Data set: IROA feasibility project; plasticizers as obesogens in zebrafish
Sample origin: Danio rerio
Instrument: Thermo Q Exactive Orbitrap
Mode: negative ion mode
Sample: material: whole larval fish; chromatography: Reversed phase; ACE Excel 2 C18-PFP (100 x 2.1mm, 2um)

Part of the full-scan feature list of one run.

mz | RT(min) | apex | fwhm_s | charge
73.065 | 8.52 | 2.8e4 | 2 | -
231.721 | 8.52 | 1.5e5 | 2 | -
384.022 | 8.52 | 1.1e5 | 3 | -
344.058 | 8.52 | 1.0e5 | 2 | -
503.122 | 8.52 | 6.2e4 | 2 | -
257.934 | 8.52 | 5.6e4 | 3 | -
93.007 | 8.52 | 4.8e4 | 66 | -
127.051 | 8.52 | 4.7e4 | 19 | -
157.806 | 8.52 | 3.3e4 | 1 | -
130.041 | 8.52 | 3.2e4 | 1 | -
220.939 | 8.52 | 3.1e4 | 1 | -
91.094 | 8.52 | 2.9e4 | 1 | -
175.062 | 8.52 | 2.5e4 | 2 | -
167.035 | 8.52 | 4.9e4 | 2 | -
164.047 | 8.52 | 2.9e4 | 9 | -
155.046 | 8.52 | 2.0e4 | 29 | -
390.040 | 8.53 | 4.9e4 | 4 | -
123.045 | 8.53 | 3.7e4 | 2 | -
352.040 | 8.53 | 2.9e4 | 3 | -
162.839 | 8.53 | 1.5e5 | 1 | -
160.842 | 8.53 | 1.5e5 | 1 | -
164.836 | 8.53 | 4.7e4 | 1 | -
170.834 | 8.53 | 2.9e4 | 1 | -
172.868 | 8.53 | 2.5e4 | 1 | -
172.831 | 8.53 | 2.2e4 | 1 | -
170.871 | 8.53 | 3.8e4 | 1 | -
126.881 | 8.53 | 2.3e4 | 1 | -
110.970 | 8.54 | 3.7e4 | 15 | -
75.008 | 8.54 | 2.0e4 | 35 | -
361.224 | 8.55 | 4.2e4 | 2 | 1
152.978 | 8.55 | 3.7e4 | 53 | -
84.990 | 8.56 | 2.9e4 | 61 | -
257.034 | 8.57 | 5.0e4 | 2 | -
329.159 | 8.57 | 4.7e4 | 2 | 1
92.025 | 8.57 | 4.3e4 | 1 | -
365.137 | 8.57 | 3.1e4 | 2 | 1
263.051 | 8.57 | 3.4e4 | 2 | -
218.946 | 8.57 | 2.7e4 | 25 | -
304.914 | 8.58 | 7.5e4 | 87 | -
241.107 | 8.58 | 3.7e4 | 3 | 1
317.161 | 8.58 | 2.8e4 | 5 | 1
231.931 | 8.58 | 2.3e4 | 87 | -
273.098 | 8.60 | 2.9e4 | 3 | -
317.123 | 8.60 | 7.9e4 | 2 | 1
271.118 | 8.60 | 3.4e4 | 3 | 1
333.154 | 8.60 | 2.0e4 | 2 | -
156.975 | 8.61 | 5.0e4 | 26 | -
96.960 | 8.61 | 4.7e4 | 8 | -
307.095 | 8.61 | 2.3e4 | 2 | 1
273.134 | 8.61 | 1.9e4 | 5 | -
175.097 | 8.62 | 5.6e4 | 10 | 1
155.071 | 8.62 | 1.9e4 | 5 | -
229.107 | 8.62 | 3.7e4 | 6 | -
178.949 | 8.63 | 6.8e4 | 88 | -
92.025 | 8.65 | 4.5e4 | 7 | -
215.093 | 8.65 | 4.4e4 | 3 | -
310.930 | 8.65 | 8.4e4 | 87 | -
361.224 | 8.65 | 6.4e4 | 2 | 1
275.000 | 8.65 | 2.7e4 | 2 | -
176.952 | 8.66 | 2.4e4 | 88 | -
192.067 | 8.67 | 9.3e4 | 2 | 1
166.924 | 8.67 | 6.1e4 | 88 | -
266.075 | 8.67 | 3.0e4 | 2 | -
213.077 | 8.69 | 3.4e4 | 2 | -
449.169 | 8.69 | 8.1e4 | 3 | 1
403.163 | 8.69 | 6.3e4 | 3 | 1
305.161 | 8.69 | 2.2e4 | 2 | -
92.025 | 8.70 | 3.8e4 | 2 | -
305.124 | 8.70 | 5.6e4 | 2 | 1
241.108 | 8.70 | 7.7e4 | 3 | 1
295.095 | 8.70 | 2.7e4 | 2 | -
145.087 | 8.70 | 2.3e4 | 6 | -
90.998 | 8.71 | 2.2e4 | 16 | -
176.960 | 8.71 | 4.1e4 | 88 | -
228.994 | 8.71 | 3.3e4 | 27 | -
204.973 | 8.71 | 2.4e4 | 2 | -
182.989 | 8.73 | 1.6e5 | 27 | -
112.989 | 8.73 | 6.0e4 | 42 | -
257.103 | 8.73 | 5.3e4 | 2 | 1
217.108 | 8.74 | 5.3e4 | 3 | 1
239.092 | 8.74 | 4.7e4 | 2 | 1
293.079 | 8.74 | 3.5e4 | 2 | 1
273.098 | 8.74 | 2.3e4 | 3 | -
261.135 | 8.74 | 3.5e4 | 2 | -
239.054 | 8.74 | 3.2e4 | 6 | -
127.077 | 8.75 | 3.6e4 | 5 | -
187.097 | 8.75 | 3.1e4 | 7 | -
229.107 | 8.75 | 2.3e4 | 3 | -
481.265 | 8.77 | 2.1e4 | 2 | 1
317.161 | 8.77 | 3.0e4 | 3 | -
274.070 | 8.78 | 2.6e4 | 2 | 1
347.134 | 8.78 | 2.0e4 | 2 | -
227.093 | 8.79 | 2.3e4 | 3 | -
157.087 | 8.80 | 3.8e4 | 16 | -
130.965 | 8.81 | 2.0e4 | 74 | -
242.114 | 8.81 | 2.5e4 | 3 | -
317.196 | 8.82 | 2.2e4 | 2 | -
347.134 | 8.82 | 1.9e4 | 2 | -
226.928 | 8.83 | 2.3e4 | 84 | -
305.161 | 8.83 | 5.1e4 | 2 | 1
